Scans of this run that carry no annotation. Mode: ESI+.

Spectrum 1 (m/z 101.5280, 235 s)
56.9655;100 / 70.0131;18 / 79.0183;53 / 88.0235;16

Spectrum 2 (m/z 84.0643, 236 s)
56.0502;100 / 57.0705;4 / 67.0550;4

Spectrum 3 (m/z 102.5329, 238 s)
56.9655;100 / 70.0131;10 / 79.0183;37 / 88.0236;20

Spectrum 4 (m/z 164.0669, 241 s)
82.0141;17 / 100.0247;100 / 117.9661;3 / 118.0350;24 / 123.0401;13 / 140.0297;8 / 140.9819;13 / 141.0247;39 / 141.0506;4

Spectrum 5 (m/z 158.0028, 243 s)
56.9655;5 / 60.9872;3 / 78.9975;27 / 97.0079;69 / 106.9921;64 / 112.0757;3 / 112.1121;4 / 120.0237;7 / 125.0025;100 / 130.0077;11 / 148.0183;10

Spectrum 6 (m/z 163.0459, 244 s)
80.9455;14 / 84.9600;7 / 98.9558;4 / 105.0340;3 / 116.9663;25 / 122.0192;7 / 138.0341;8 / 139.9821;43 / 140.0297;100 / 163.0459;50

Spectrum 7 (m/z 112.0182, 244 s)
56.9654;55 / 61.0402;19 / 68.0080;29 / 77.0133;100 / 84.0812;9 / 86.0183;25 / 89.0023;93 / 98.0077;62 / 107.1001;6

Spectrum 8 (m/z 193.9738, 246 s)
58.0658;24 / 107.0494;19 / 135.0440;100

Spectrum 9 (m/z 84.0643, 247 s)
56.0502;100

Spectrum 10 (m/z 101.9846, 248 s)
56.9655;100 / 70.0131;13 / 79.0184;52 / 88.0235;26

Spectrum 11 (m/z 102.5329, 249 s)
56.9655;100 / 70.0131;10 / 79.0184;40 / 88.0235;23

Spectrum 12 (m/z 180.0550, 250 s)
54.0345;5 / 56.9655;100 / 97.9916;26 / 116.0020;14 / 139.0179;3 / 174.9848;19

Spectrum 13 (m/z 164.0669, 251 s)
82.0142;18 / 100.0246;100 / 117.9662;4 / 118.0351;24 / 120.1019;4 / 123.0404;18 / 140.0296;7 / 140.9823;9 / 141.0247;32

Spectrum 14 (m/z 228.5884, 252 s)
56.9655;35 / 107.0495;17 / 112.9912;9 / 131.0015;9 / 135.0803;49 / 149.0119;7 / 152.0489;8 / 161.0545;6 / 165.0565;7 / 171.0564;36 / 174.0621;11 / 180.0617;39 / 184.0645;10 / 191.1062;6 / 193.0699;11 / 199.0695;10 / 208.0749;100 / 217.0798;14

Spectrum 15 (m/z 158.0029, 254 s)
56.9655;5 / 78.9975;21 / 97.0079;59 / 106.9921;56 / 112.0760;4 / 120.0235;6 / 125.0025;100 / 130.0079;9 / 148.0184;11 / 158.0028;4

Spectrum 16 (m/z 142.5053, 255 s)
56.9429;4 / 60.9584;18 / 60.9872;4 / 72.9378;4 / 78.9975;19 / 90.9482;3 / 97.0079;36 / 102.0134;5 / 113.9642;12 / 120.0237;100 / 138.0344;5

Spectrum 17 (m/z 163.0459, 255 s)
80.9455;12 / 84.9600;5 / 98.9557;4 / 105.0337;4 / 116.9663;21 / 122.0192;6 / 138.0343;7 / 139.9821;38 / 140.0297;100 / 145.0648;3 / 163.0457;51

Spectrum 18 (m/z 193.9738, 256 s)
58.0658;27 / 107.0493;20 / 135.0440;100 / 138.0546;3

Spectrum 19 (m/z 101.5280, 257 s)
56.9654;100 / 70.0131;19 / 79.0183;54 / 88.0235;16

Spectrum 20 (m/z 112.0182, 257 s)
56.9655;53 / 61.0402;20 / 68.0081;23 / 73.0436;4 / 74.9757;6 / 77.0133;100 / 86.0183;30 / 89.0023;86 / 98.0074;51 / 107.0124;5

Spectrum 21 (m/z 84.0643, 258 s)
56.0502;100 / 57.0706;4 / 67.0548;4

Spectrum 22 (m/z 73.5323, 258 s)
51.1596;6 / 56.0502;100 / 57.0343;32 / 58.9515;6 / 59.2463;6 / 59.2697;7 / 60.8122;6 / 71.5855;6 / 71.5890;9

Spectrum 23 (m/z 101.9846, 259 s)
56.9655;100 / 70.0131;13 / 79.0184;56 / 88.0235;26

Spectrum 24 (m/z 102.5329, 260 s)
56.9655;100 / 70.0132;11 / 79.0184;44 / 88.0236;24

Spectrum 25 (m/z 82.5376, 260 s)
55.0550;36 / 56.9655;100 / 71.0296;48

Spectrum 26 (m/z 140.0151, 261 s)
56.9655;23 / 74.0969;100 / 114.0889;8 / 116.9659;9 / 116.9721;8

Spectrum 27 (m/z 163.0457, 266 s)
80.9455;10 / 84.9602;5 / 105.0337;33 / 116.9663;17 / 122.0191;6 / 138.0342;7 / 139.9821;30 / 140.0297;100 / 163.0458;53

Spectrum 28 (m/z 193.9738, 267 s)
58.0658;23 / 107.0494;18 / 135.0440;100

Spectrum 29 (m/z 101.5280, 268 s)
56.9655;100 / 70.0131;18 / 79.0183;53 / 88.0235;17

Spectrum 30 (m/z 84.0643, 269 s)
56.0502;100 / 57.0707;3 / 67.0547;4

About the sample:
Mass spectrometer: Q Exactive Plus
Study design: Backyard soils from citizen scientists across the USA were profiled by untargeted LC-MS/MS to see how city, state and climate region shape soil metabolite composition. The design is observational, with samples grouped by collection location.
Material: backyard soil
Extract: methanol/dichloromethane/ethyl acetate/acetonitrile 1:1:1:1
State: OK
Method: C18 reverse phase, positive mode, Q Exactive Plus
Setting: city: Binger
Data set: Universtiy of Oklahoma USA soils 2019
